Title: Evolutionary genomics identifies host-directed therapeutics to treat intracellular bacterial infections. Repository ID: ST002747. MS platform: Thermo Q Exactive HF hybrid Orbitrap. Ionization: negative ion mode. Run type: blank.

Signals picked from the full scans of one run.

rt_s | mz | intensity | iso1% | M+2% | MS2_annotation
242 | 91.0038 | 8.7e6 | - | - |
243 | 89.0245 | 1.1e7 | - | - | C3H5O3-
243 | 119.0320 | 2.9e6 | - | - |
244 | 91.0037 | 1.0e7 | - | - |
244 | 89.0245 | 9.1e6 | - | - | C3H5O3-
245 | 119.0319 | 2.9e6 | - | - |
245 | 112.9856 | 7.3e6 | - | - |
245 | 144.9918 | 5.9e5 | - | - |
245 | 61.9883 | 1.3e6 | - | - |
247 | 89.0245 | 9.2e6 | - | - |
247 | 91.0037 | 1.0e7 | - | - |
249 | 91.0037 | 9.8e6 | - | - |
249 | 89.0245 | 8.7e6 | - | - |
249 | 117.0193 | 2.2e6 | - | - |
249 | 61.9883 | 1.4e6 | - | - |
252 | 89.0245 | 7.4e6 | - | - |
252 | 61.9883 | 1.3e6 | - | - |
252 | 91.0037 | 1.1e7 | - | - |
252 | 119.0318 | 2.2e6 | - | - |
253 | 89.0245 | 6.4e6 | - | - |
255 | 89.0245 | 5.3e6 | - | - |
255 | 119.0320 | 1.4e6 | - | - |
255 | 91.0037 | 1.1e7 | - | - |
255 | 117.0193 | 1.4e6 | - | - |
256 | 61.9883 | 1.7e6 | - | - |
258 | 91.0038 | 9.8e6 | - | - |
261 | 89.0245 | 4.3e6 | - | - |
262 | 91.0037 | 1.0e7 | - | - |
263 | 89.0245 | 4.1e6 | - | - |
264 | 61.9883 | 1.7e6 | - | - |
266 | 89.0245 | 3.6e6 | - | - |
267 | 91.0038 | 8.2e6 | - | - |
267 | 91.0037 | 1.0e7 | - | - |
269 | 91.0038 | 8.7e6 | - | - |
271 | 146.9386 | 1.2e6 | - | - |
273 | 91.0037 | 9.8e6 | - | - |
274 | 61.9883 | 1.8e6 | - | - |
274 | 146.9386 | 1.2e6 | - | - |
277 | 91.0037 | 1.1e7 | - | - |
277 | 61.9883 | 1.9e6 | - | - |
279 | 61.9883 | 1.8e6 | - | - |
282 | 91.0037 | 1.1e7 | - | - |
282 | 146.9386 | 1.2e6 | - | - |
282 | 214.8801 | 6.0e5 | - | - |
282 | 171.0663 | 1.9e6 | 9 | - | C8H11O4-
283 | 91.0037 | 1.1e7 | - | - |
284 | 61.9883 | 1.7e6 | - | - |
287 | 91.0037 | 1.1e7 | - | - |
287 | 61.9883 | 1.6e6 | - | - |
289 | 91.0037 | 1.0e7 | - | - |
290 | 91.0037 | 1.0e7 | - | - |
291 | 61.9883 | 1.7e6 | - | - |
293 | 91.0037 | 1.1e7 | - | - |
293 | 61.9883 | 1.5e6 | - | - |
295 | 61.9883 | 1.6e6 | - | - |
295 | 89.0245 | 1.7e6 | - | - |
296 | 91.0037 | 1.0e7 | - | - |
299 | 61.9883 | 1.5e6 | - | - |
301 | 91.0038 | 9.9e6 | - | - |
301 | 146.9386 | 1.4e6 | - | - |
302 | 91.0037 | 1.0e7 | - | - |
302 | 89.0245 | 1.6e6 | - | - |
303 | 91.0037 | 1.0e7 | - | - |
304 | 61.9883 | 1.5e6 | - | - |
304 | 89.0245 | 1.5e6 | - | - |
305 | 91.0037 | 1.1e7 | - | - |
305 | 89.0246 | 1.4e6 | - | - |
306 | 89.0246 | 1.3e6 | - | - |
308 | 61.9883 | 1.4e6 | - | - |
308 | 91.0037 | 1.1e7 | - | - |
308 | 190.9285 | 3.2e6 | 3 | - |
309 | 61.9883 | 1.4e6 | - | - |
312 | 61.9883 | 1.4e6 | - | - |
312 | 126.9050 | 7.2e5 | - | - |
312 | 162.8391 | 1.3e6 | - | - |
313 | 91.0037 | 1.1e7 | - | - |
313 | 162.8391 | 1.4e6 | - | - |
314 | 248.0801 | 6.9e5 | - | - |
315 | 91.0037 | 1.1e7 | - | - |
315 | 162.8391 | 1.5e6 | - | - |
315 | 61.9883 | 1.3e6 | - | - |
316 | 91.0037 | 9.9e6 | - | - |
317 | 162.8391 | 1.3e6 | - | - |
318 | 91.0037 | 1.1e7 | - | - |
318 | 61.9883 | 1.2e6 | - | - |
318 | 126.9050 | 7.2e5 | - | - |
319 | 573.3908 | 1.6e6 | - | - |
320 | 91.0038 | 9.6e6 | - | - |
321 | 162.8391 | 1.9e6 | - | - |
321 | 61.9883 | 1.3e6 | - | - |
323 | 91.0037 | 1.1e7 | - | - |
326 | 61.9883 | 1.3e6 | - | - |
326 | 126.9050 | 6.4e5 | - | - |
329 | 573.3908 | 1.8e6 | 30 | - |
329 | 91.0037 | 1.2e7 | - | - |
329 | 61.9883 | 1.3e6 | - | - |
332 | 61.9883 | 1.3e6 | - | - |
333 | 61.9883 | 1.3e6 | - | - |
334 | 61.9883 | 1.4e6 | - | - |
334 | 248.0802 | 1.2e6 | 28 | - |
334 | 497.1677 | 9.5e5 | 26 | 6 | C24H33O7S2-
335 | 91.0038 | 1.1e7 | - | - |
335 | 162.8391 | 2.4e6 | - | - |
336 | 91.0037 | 1.1e7 | - | - |
336 | 61.9883 | 1.4e6 | - | - |
338 | 91.0037 | 1.0e7 | - | - |
338 | 61.9883 | 1.4e6 | - | - |
340 | 146.9386 | 1.1e6 | - | - |
341 | 61.9883 | 1.3e6 | - | - |
342 | 91.0037 | 1.1e7 | - | - |
342 | 146.9386 | 1.1e6 | - | - |
343 | 61.9883 | 1.4e6 | - | - |
344 | 91.0037 | 1.1e7 | - | - |
344 | 162.8391 | 2.8e6 | - | - |
344 | 485.3382 | 6.4e5 | 24 | 6 |
347 | 61.9883 | 1.4e6 | - | - |
347 | 187.8611 | 2.9e6 | 3 | 62 |
348 | 91.0037 | 1.1e7 | - | - |
348 | 162.8391 | 3.5e6 | - | - |
352 | 91.0037 | 1.1e7 | - | - |
352 | 61.9883 | 1.4e6 | - | - |
354 | 91.0037 | 1.2e7 | - | - |
355 | 119.0541 | 6.0e5 | - | - |
355 | 61.9883 | 1.4e6 | - | - |
356 | 91.0038 | 1.1e7 | - | - |
356 | 162.8391 | 3.7e6 | - | - |
357 | 61.9883 | 1.4e6 | - | - |
358 | 119.0541 | 7.0e5 | - | - |
359 | 91.0037 | 1.1e7 | - | - |
361 | 91.0038 | 1.0e7 | - | - |
361 | 119.0541 | 8.5e5 | - | - |
362 | 61.9883 | 1.5e6 | - | - |
363 | 162.8391 | 5.0e6 | - | - |
363 | 61.9883 | 1.6e6 | - | - |
364 | 119.0541 | 9.7e5 | - | - |
367 | 61.9883 | 1.5e6 | - | - |
368 | 91.0037 | 1.2e7 | - | - |
369 | 162.8391 | 5.4e6 | - | - |
371 | 119.0541 | 1.0e6 | - | - |
371 | 160.8421 | 5.9e6 | - | - |
371 | 162.8391 | 5.4e6 | 2 | - |
371 | 91.0037 | 1.1e7 | - | - |
372 | 61.9883 | 1.5e6 | - | - |
372 | 119.0541 | 1.0e6 | 3 | - |
373 | 91.0038 | 9.1e6 | - | - |
373 | 91.0037 | 1.1e7 | - | - |
374 | 119.0541 | 9.1e5 | - | - |
375 | 119.0541 | 1.0e6 | - | - |
378 | 162.8391 | 4.8e6 | - | - |
378 | 61.9883 | 1.5e6 | - | - |
378 | 91.0037 | 1.2e7 | - | - |
381 | 61.9883 | 1.3e6 | - | - |
382 | 91.0037 | 1.1e7 | - | - |
383 | 61.9883 | 1.4e6 | - | - |
385 | 61.9883 | 1.4e6 | - | - |
388 | 162.8391 | 9.4e6 | - | - |
390 | 162.8391 | 9.9e6 | - | - |
390 | 61.9883 | 1.4e6 | - | - |
393 | 180.8996 | 7.5e5 | - | - |
393 | 187.8611 | 5.2e6 | - | - |
393 | 189.8581 | 3.2e6 | - | - |
393 | 132.8678 | 1.0e6 | - | - |
393 | 134.8651 | 7.7e5 | - | - |
394 | 170.8708 | 8.7e5 | - | - |
395 | 158.8467 | 1.2e6 | - | - |
395 | 315.8334 | 6.7e5 | 10 | 60 |
395 | 160.8421 | 2.0e7 | - | - |
395 | 162.8391 | 1.8e7 | 2 | 32 |
396 | 91.0037 | 1.4e7 | - | - |
399 | 255.8224 | 1.1e7 | - | - |
399 | 257.8193 | 1.1e7 | - | - |
399 | 297.8691 | 7.1e5 | 10 | 93 |
399 | 256.8220 | 7.1e5 | - | - |
399 | 253.8269 | 6.6e5 | - | - |
401 | 91.0037 | 1.3e7 | - | - |
401 | 197.8572 | 6.5e5 | - | - |
401 | 205.8397 | 6.9e6 | - | - |
401 | 193.8156 | 2.6e6 | - | - |
401 | 174.8395 | 2.5e6 | - | - |
401 | 209.8337 | 2.0e6 | - | - |
401 | 92.9280 | 1.4e6 | - | - |
401 | 196.8113 | 9.0e5 | - | - |
401 | 94.9251 | 8.4e5 | - | - |
401 | 176.8366 | 7.7e5 | - | - |
402 | 172.8424 | 2.3e6 | - | - |
402 | 153.8685 | 4.6e6 | - | - |
403 | 197.8080 | 5.7e7 | - | - |
403 | 195.8110 | 4.7e7 | - | - |
403 | 199.8050 | 2.7e7 | 2 | 22 |
403 | 207.8367 | 6.4e6 | - | - |
403 | 155.8656 | 3.1e6 | - | - |
403 | 198.8083 | 1.2e6 | 17 | 46 |
403 | 162.8422 | 6.8e5 | - | - |
403 | 164.8393 | 6.3e5 | 19 | 53 |
403 | 157.8627 | 5.9e5 | - | - |
404 | 441.6814 | 1.4e6 | 8 | 63 |
404 | 439.6844 | 1.3e6 | 7 | - |
404 | 215.8684 | 7.0e5 | - | - |
405 | 163.8974 | 1.2e6 | - | - |
405 | 259.8162 | 3.6e6 | - | - |
